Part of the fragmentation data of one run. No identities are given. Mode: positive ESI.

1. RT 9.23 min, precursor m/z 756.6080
| m/z | rel. int. |
|---|---|
| 337.2407 | 27 |
| 338.2492 | 2 |
| 355.2515 | 6 |
| 397.2908 | 4 |
| 416.3149 | 1 |
| 696.5856 | 38 |
| 756.6046 | 100 |

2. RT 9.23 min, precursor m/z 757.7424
| m/z | rel. int. |
|---|---|
| 100.1122 | 15 |
| 337.2418 | 40 |
| 338.2434 | 28 |
| 355.2497 | 6 |
| 356.2578 | 10 |
| 397.2916 | 6 |
| 398.2932 | 7 |
| 417.3124 | 5 |
| 696.5549 | 3 |
| 696.5867 | 10 |
| 697.5909 | 100 |
| 715.6247 | 4 |
| 755.1606 | 5 |
| 757.7455 | 40 |

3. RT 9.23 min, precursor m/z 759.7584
| m/z | rel. int. |
|---|---|
| 102.1277 | 100 |
| 337.2433 | 15 |
| 338.2359 | 5 |
| 340.2375 | 6 |
| 356.2458 | 4 |
| 696.5826 | 4 |
| 696.6063 | 7 |
| 699.5956 | 14 |
| 759.7662 | 58 |

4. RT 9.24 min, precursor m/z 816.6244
| m/z | rel. int. |
|---|---|
| 337.2406 | 11 |
| 696.5854 | 29 |
| 756.6030 | 100 |
| 816.6273 | 4 |

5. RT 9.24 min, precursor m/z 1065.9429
| m/z | rel. int. |
|---|---|
| 149.0228 | 15 |
| 167.0337 | 4 |
| 261.1478 | 3 |
| 279.1585 | 7 |
| 360.3503 | 5 |
| 391.2838 | 100 |
| 408.3109 | 4 |
| 640.6279 | 79 |
| 658.6393 | 4 |
| 675.6652 | 25 |
| 1065.9399 | 24 |

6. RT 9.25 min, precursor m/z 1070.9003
| m/z | rel. int. |
|---|---|
| 413.2655 | 100 |
| 680.6203 | 98 |
| 1070.8894 | 76 |

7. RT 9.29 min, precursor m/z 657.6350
| m/z | rel. int. |
|---|---|
| 282.0162 | 5 |
| 309.0487 | 10 |
| 310.0495 | 6 |
| 359.3487 | 12 |
| 440.3851 | 7 |
| 468.4148 | 3 |
| 550.2943 | 4 |
| 592.3741 | 24 |
| 622.4300 | 8 |
| 639.6230 | 100 |
| 640.4238 | 6 |

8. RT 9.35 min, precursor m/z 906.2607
| m/z | rel. int. |
|---|---|
| 207.0326 | 1 |
| 221.0844 | 4 |
| 266.9993 | 1 |
| 281.0514 | 5 |
| 295.1030 | 2 |
| 341.0181 | 6 |
| 355.0704 | 15 |
| 400.9854 | 1 |
| 415.0369 | 1 |
| 429.0884 | 22 |
| 503.1073 | 2 |
| 651.1429 | 1 |
| 889.2346 | 2 |
| 906.2589 | 100 |

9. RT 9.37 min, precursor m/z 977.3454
| m/z | rel. int. |
|---|---|
| 88.1124 | 39 |
| 681.6169 | 7 |
| 682.6162 | 9 |
| 855.5873 | 6 |
| 856.6143 | 10 |
| 857.5493 | 6 |
| 857.5873 | 9 |
| 912.4492 | 8 |
| 912.4961 | 16 |
| 917.4761 | 5 |
| 917.5274 | 13 |
| 917.5680 | 8 |
| 930.4664 | 5 |
| 977.3481 | 100 |

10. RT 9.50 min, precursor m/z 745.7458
| m/z | rel. int. |
|---|---|
| 88.1130 | 79 |
| 355.2687 | 6 |
| 645.8800 | 4 |
| 667.4808 | 6 |
| 685.4463 | 5 |
| 685.5017 | 5 |
| 686.4647 | 3 |
| 745.7404 | 100 |

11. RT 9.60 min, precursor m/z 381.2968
| m/z | rel. int. |
|---|---|
| 172.9468 | 10 |
| 260.9601 | 32 |
| 278.9663 | 17 |
| 362.9983 | 5 |
| 381.2934 | 100 |

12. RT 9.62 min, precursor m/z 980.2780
| m/z | rel. int. |
|---|---|
| 207.0337 | 1 |
| 221.0846 | 4 |
| 281.0500 | 8 |
| 295.1028 | 1 |
| 299.0627 | 1 |
| 341.0186 | 4 |
| 355.0697 | 9 |
| 369.1205 | 1 |
| 415.0359 | 2 |
| 429.0891 | 13 |
| 503.1068 | 12 |
| 963.2566 | 2 |
| 963.7250 | 4 |
| 980.2771 | 100 |

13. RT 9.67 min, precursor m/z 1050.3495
| m/z | rel. int. |
|---|---|
| 88.1121 | 28 |
| 937.5767 | 3 |
| 1050.3490 | 100 |

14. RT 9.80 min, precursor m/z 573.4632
| m/z | rel. int. |
|---|---|
| 59.0613 | 31 |
| 59.0670 | 12 |
| 59.0818 | 2 |
| 182.1887 | 7 |
| 573.4660 | 100 |

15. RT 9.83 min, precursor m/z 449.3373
| m/z | rel. int. |
|---|---|
| 59.0624 | 86 |
| 59.0861 | 4 |
| 449.3320 | 100 |

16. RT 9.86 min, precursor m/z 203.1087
| m/z | rel. int. |
|---|---|
| 82.9985 | 100 |
| 95.0637 | 23 |
| 101.0091 | 91 |
| 101.9495 | 30 |
| 109.0835 | 10 |
| 123.0578 | 15 |
| 128.0621 | 4 |
| 143.0255 | 4 |
| 143.0564 | 65 |
| 155.0804 | 45 |
| 156.0864 | 12 |
| 161.0259 | 8 |
| 161.0984 | 21 |
| 167.0820 | 53 |

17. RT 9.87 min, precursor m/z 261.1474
| m/z | rel. int. |
|---|---|
| 98.9762 | 100 |
| 99.9776 | 37 |
| 140.0021 | 18 |
| 141.0045 | 34 |
| 141.0168 | 16 |
| 158.9977 | 46 |
| 159.0314 | 60 |
| 160.0033 | 52 |
| 160.0378 | 22 |
| 200.0239 | 4 |
| 200.0617 | 12 |
| 201.0262 | 7 |
| 201.0597 | 55 |
| 201.0792 | 11 |

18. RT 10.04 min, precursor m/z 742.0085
| m/z | rel. int. |
|---|---|
| 577.8514 | 30 |
| 659.9055 | 6 |
| 659.9279 | 11 |
| 706.6687 | 1 |
| 742.0042 | 100 |

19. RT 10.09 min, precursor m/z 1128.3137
| m/z | rel. int. |
|---|---|
| 207.0325 | 1 |
| 221.0834 | 3 |
| 281.0509 | 5 |
| 295.1035 | 2 |
| 341.0180 | 3 |
| 355.0702 | 12 |
| 369.1216 | 1 |
| 415.0368 | 1 |
| 429.0890 | 13 |
| 503.1066 | 4 |
| 577.1274 | 2 |
| 651.1483 | 1 |
| 1111.2843 | 2 |
| 1128.3146 | 100 |

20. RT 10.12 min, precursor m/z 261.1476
| m/z | rel. int. |
|---|---|
| 97.9855 | 9 |
| 98.9759 | 100 |
| 99.0052 | 9 |
| 99.9737 | 18 |
| 99.9805 | 14 |
| 140.0022 | 20 |
| 142.0335 | 13 |
| 158.9969 | 26 |
| 159.0294 | 14 |
| 160.0019 | 30 |
| 160.0374 | 20 |
| 177.0043 | 14 |
| 201.0660 | 20 |
| 220.0571 | 13 |

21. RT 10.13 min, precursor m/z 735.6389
| m/z | rel. int. |
|---|---|
| 59.0627 | 23 |
| 670.3510 | 8 |
| 735.6340 | 100 |

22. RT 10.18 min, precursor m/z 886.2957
| m/z | rel. int. |
|---|---|
| 580.8289 | 5 |
| 581.8342 | 63 |
| 582.8367 | 5 |
| 612.8842 | 3 |
| 613.8903 | 33 |
| 614.8931 | 3 |
| 886.2915 | 100 |

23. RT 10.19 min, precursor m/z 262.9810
| m/z | rel. int. |
|---|---|
| 101.0121 | 34 |
| 102.9672 | 8 |
| 104.9923 | 23 |
| 139.9982 | 9 |
| 143.0548 | 6 |
| 203.0871 | 11 |
| 221.1324 | 4 |
| 244.9339 | 12 |
| 262.9834 | 100 |

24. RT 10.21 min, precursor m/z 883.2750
| m/z | rel. int. |
|---|---|
| 577.8059 | 2 |
| 578.8142 | 20 |
| 579.8218 | 21 |
| 580.8284 | 13 |
| 581.7939 | 1 |
| 581.8345 | 5 |
| 609.8671 | 1 |
| 610.8765 | 14 |
| 611.8398 | 2 |
| 611.8751 | 11 |
| 612.8827 | 6 |
| 613.9013 | 2 |
| 880.4512 | 1 |
| 883.2787 | 100 |

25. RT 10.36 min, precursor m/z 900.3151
| m/z | rel. int. |
|---|---|
| 594.8440 | 2 |
| 595.8502 | 26 |
| 596.8571 | 27 |
| 597.8604 | 11 |
| 598.8633 | 1 |
| 611.8756 | 15 |
| 612.8839 | 13 |
| 613.8923 | 4 |
| 900.3092 | 100 |

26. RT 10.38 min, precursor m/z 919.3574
| m/z | rel. int. |
|---|---|
| 612.8858 | 5 |
| 613.8889 | 57 |
| 614.8922 | 84 |
| 615.8973 | 7 |
| 919.3474 | 100 |

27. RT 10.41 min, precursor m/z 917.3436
| m/z | rel. int. |
|---|---|
| 611.8786 | 18 |
| 612.8818 | 100 |
| 613.8886 | 76 |
| 614.8954 | 12 |
| 917.3389 | 89 |

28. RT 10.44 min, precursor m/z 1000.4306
| m/z | rel. int. |
|---|---|
| 100.1110 | 1 |
| 102.1282 | 22 |
| 103.1315 | 1 |
| 613.8889 | 1 |
| 614.8922 | 2 |
| 918.2752 | 4 |
| 1000.4297 | 100 |

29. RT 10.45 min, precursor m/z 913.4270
| m/z | rel. int. |
|---|---|
| 607.8536 | 8 |
| 608.8597 | 87 |
| 609.8660 | 100 |
| 610.8713 | 80 |
| 611.8772 | 57 |
| 612.8851 | 35 |
| 613.8876 | 13 |

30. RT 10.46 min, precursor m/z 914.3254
| m/z | rel. int. |
|---|---|
| 608.8600 | 4 |
| 609.8665 | 39 |
| 610.8741 | 43 |
| 611.8795 | 34 |
| 612.8857 | 19 |
| 613.8930 | 8 |
| 914.3246 | 100 |

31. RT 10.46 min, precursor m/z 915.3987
| m/z | rel. int. |
|---|---|
| 609.8656 | 10 |
| 610.8724 | 93 |
| 611.8790 | 100 |
| 612.8845 | 64 |
| 613.8912 | 23 |
| 614.8956 | 4 |

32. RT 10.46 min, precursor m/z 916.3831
| m/z | rel. int. |
|---|---|
| 610.8723 | 11 |
| 611.8771 | 100 |
| 612.8840 | 94 |
| 613.8907 | 39 |
| 614.8932 | 4 |

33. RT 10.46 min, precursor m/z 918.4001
| m/z | rel. int. |
|---|---|
| 612.8853 | 23 |
| 613.8890 | 100 |
| 614.8967 | 24 |

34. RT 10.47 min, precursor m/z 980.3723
| m/z | rel. int. |
|---|---|
| 88.1129 | 18 |
| 281.0500 | 7 |
| 291.2252 | 20 |
| 920.2949 | 41 |
| 921.2649 | 6 |
| 921.2939 | 39 |
| 921.3378 | 6 |
| 922.3041 | 100 |
| 922.3383 | 30 |
| 963.6837 | 27 |
| 963.7183 | 24 |
| 963.7441 | 64 |
| 977.2134 | 6 |
| 980.3683 | 24 |

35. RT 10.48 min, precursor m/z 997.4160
| m/z | rel. int. |
|---|---|
| 97.0786 | 1 |
| 100.1140 | 1 |
| 102.1283 | 24 |
| 611.8414 | 2 |
| 611.8879 | 10 |
| 612.8713 | 1 |
| 612.8890 | 7 |
| 613.8854 | 4 |
| 915.2048 | 2 |
| 915.2581 | 1 |
| 980.7307 | 4 |
| 997.4066 | 100 |

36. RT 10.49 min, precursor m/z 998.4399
| m/z | rel. int. |
|---|---|
| 100.1150 | 13 |
| 102.1275 | 100 |
| 610.8748 | 5 |
| 611.8711 | 7 |
| 612.8864 | 38 |
| 613.8840 | 38 |
| 668.8563 | 9 |
| 916.2537 | 20 |
| 916.2768 | 6 |
| 916.3008 | 6 |
| 937.2587 | 9 |

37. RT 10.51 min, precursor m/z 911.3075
| m/z | rel. int. |
|---|---|
| 605.8399 | 1 |
| 606.8478 | 17 |
| 607.8516 | 21 |
| 608.8595 | 19 |
| 609.8658 | 14 |
| 610.8723 | 11 |
| 611.8788 | 8 |
| 612.8882 | 5 |
| 613.8933 | 1 |
| 911.3050 | 100 |

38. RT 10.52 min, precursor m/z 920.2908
| m/z | rel. int. |
|---|---|
| 613.8908 | 32 |
| 614.8943 | 87 |
| 615.8972 | 100 |
| 616.8976 | 4 |

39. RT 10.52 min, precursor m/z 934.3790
| m/z | rel. int. |
|---|---|
| 613.8900 | 24 |
| 614.8950 | 2 |
| 628.9122 | 5 |
| 629.9193 | 51 |
| 630.9200 | 6 |
| 934.3775 | 100 |

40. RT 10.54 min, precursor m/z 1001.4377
| m/z | rel. int. |
|---|---|
| 102.1282 | 19 |
| 103.1335 | 1 |
| 613.8895 | 1 |
| 919.2837 | 11 |
| 1001.4387 | 100 |

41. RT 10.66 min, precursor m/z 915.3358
| m/z | rel. int. |
|---|---|
| 609.8373 | 1 |
| 609.8588 | 2 |
| 610.7332 | 2 |
| 610.8735 | 36 |
| 611.8788 | 36 |
| 612.8840 | 22 |
| 613.8890 | 7 |
| 614.8877 | 3 |
| 915.3303 | 100 |

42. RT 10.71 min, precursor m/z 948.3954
| m/z | rel. int. |
|---|---|
| 611.8796 | 10 |
| 612.8869 | 14 |
| 613.8898 | 4 |
| 643.9359 | 31 |
| 644.9420 | 26 |
| 645.9475 | 9 |
| 948.3999 | 100 |

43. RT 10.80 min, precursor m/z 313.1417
| m/z | rel. int. |
|---|---|
| 91.0551 | 90 |
| 105.0305 | 7 |
| 121.0296 | 4 |
| 149.0233 | 100 |
| 187.0298 | 4 |
| 205.0842 | 27 |
| 234.9034 | 4 |
| 271.9379 | 12 |
| 313.1431 | 33 |

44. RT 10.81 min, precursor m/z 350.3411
| m/z | rel. int. |
|---|---|
| 86.0980 | 100 |
| 88.1094 | 29 |

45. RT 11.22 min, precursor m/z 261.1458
| m/z | rel. int. |
|---|---|
| 98.9762 | 100 |
| 98.9892 | 21 |
| 99.9796 | 17 |
| 139.9991 | 20 |
| 140.9986 | 5 |
| 158.9896 | 18 |
| 159.0011 | 11 |
| 159.9957 | 45 |
| 242.9458 | 7 |

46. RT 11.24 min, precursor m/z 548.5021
| m/z | rel. int. |
|---|---|
| 107.0500 | 17 |
| 149.0598 | 39 |
| 167.0694 | 19 |
| 167.0748 | 9 |
| 317.1041 | 12 |
| 405.2275 | 9 |
| 419.3322 | 17 |
| 419.3517 | 34 |
| 475.3890 | 67 |
| 475.4180 | 100 |
| 489.2536 | 51 |
| 489.2630 | 10 |
| 531.4060 | 42 |
| 548.5069 | 81 |

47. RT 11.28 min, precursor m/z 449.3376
| m/z | rel. int. |
|---|---|
| 59.0634 | 100 |
| 59.0844 | 3 |
| 102.1310 | 15 |
| 449.3422 | 85 |

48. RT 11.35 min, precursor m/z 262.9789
| m/z | rel. int. |
|---|---|
| 82.9988 | 13 |
| 98.9739 | 4 |
| 101.9498 | 3 |
| 104.9919 | 25 |
| 105.0320 | 3 |
| 143.0195 | 3 |
| 143.0356 | 5 |
| 161.0630 | 16 |
| 262.9821 | 100 |

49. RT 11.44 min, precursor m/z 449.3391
| m/z | rel. int. |
|---|---|
| 59.0621 | 78 |
| 59.0846 | 4 |
| 102.1282 | 3 |
| 247.0299 | 3 |
| 449.3422 | 100 |

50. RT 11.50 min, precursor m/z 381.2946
| m/z | rel. int. |
|---|---|
| 102.1283 | 5 |
| 238.9277 | 6 |
| 259.9421 | 7 |
| 260.9585 | 27 |
| 262.9853 | 9 |
| 278.9685 | 7 |
| 280.0905 | 5 |
| 302.9167 | 3 |
| 320.9507 | 14 |
| 321.0125 | 3 |
| 337.0179 | 2 |
| 362.9899 | 3 |
| 364.3006 | 9 |
| 381.2983 | 100 |

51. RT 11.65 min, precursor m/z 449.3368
| m/z | rel. int. |
|---|---|
| 59.0618 | 100 |
| 102.1284 | 4 |
| 259.0644 | 3 |
| 449.3414 | 66 |

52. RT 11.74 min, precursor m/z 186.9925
| m/z | rel. int. |
|---|---|
| 104.9920 | 100 |
| 127.9548 | 10 |
| 169.9677 | 4 |

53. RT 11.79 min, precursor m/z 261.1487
| m/z | rel. int. |
|---|---|
| 98.9761 | 100 |
| 99.9782 | 34 |
| 116.9873 | 6 |
| 140.0015 | 23 |
| 141.0030 | 24 |
| 141.0380 | 5 |
| 142.0350 | 7 |
| 158.9953 | 24 |
| 159.0349 | 25 |
| 159.9972 | 25 |
| 160.0371 | 20 |
| 200.0193 | 10 |
| 201.0171 | 11 |
| 242.9755 | 6 |

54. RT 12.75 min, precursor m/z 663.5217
| m/z | rel. int. |
|---|---|
| 88.1130 | 14 |
| 102.1275 | 29 |
| 273.1667 | 8 |
| 383.1393 | 6 |
| 439.2109 | 10 |
| 495.2697 | 51 |
| 551.2947 | 4 |
| 551.3340 | 25 |
| 562.4023 | 66 |
| 576.4201 | 100 |
| 603.2573 | 6 |
| 607.3887 | 44 |
| 663.5283 | 66 |

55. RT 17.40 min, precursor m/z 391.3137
| m/z | rel. int. |
|---|---|
| 149.0232 | 100 |
| 167.0336 | 12 |
| 279.1590 | 6 |

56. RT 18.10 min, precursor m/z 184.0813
| m/z | rel. int. |
|---|---|
| 82.0145 | 6 |
| 82.9984 | 100 |
| 96.0834 | 10 |
| 101.0084 | 79 |
| 111.0004 | 6 |
| 124.0228 | 62 |
| 125.0262 | 6 |
| 142.0347 | 30 |
| 143.0172 | 25 |
| 143.0527 | 54 |
| 161.0371 | 11 |
| 161.0619 | 17 |
| 166.1274 | 13 |
| 184.0806 | 29 |

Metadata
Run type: standard
Method: positive mode
Material: lipid standards
Data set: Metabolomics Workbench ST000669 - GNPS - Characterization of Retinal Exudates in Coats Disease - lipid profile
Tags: Metabolomics Workbench, ST000669, MS analysis
MassIVE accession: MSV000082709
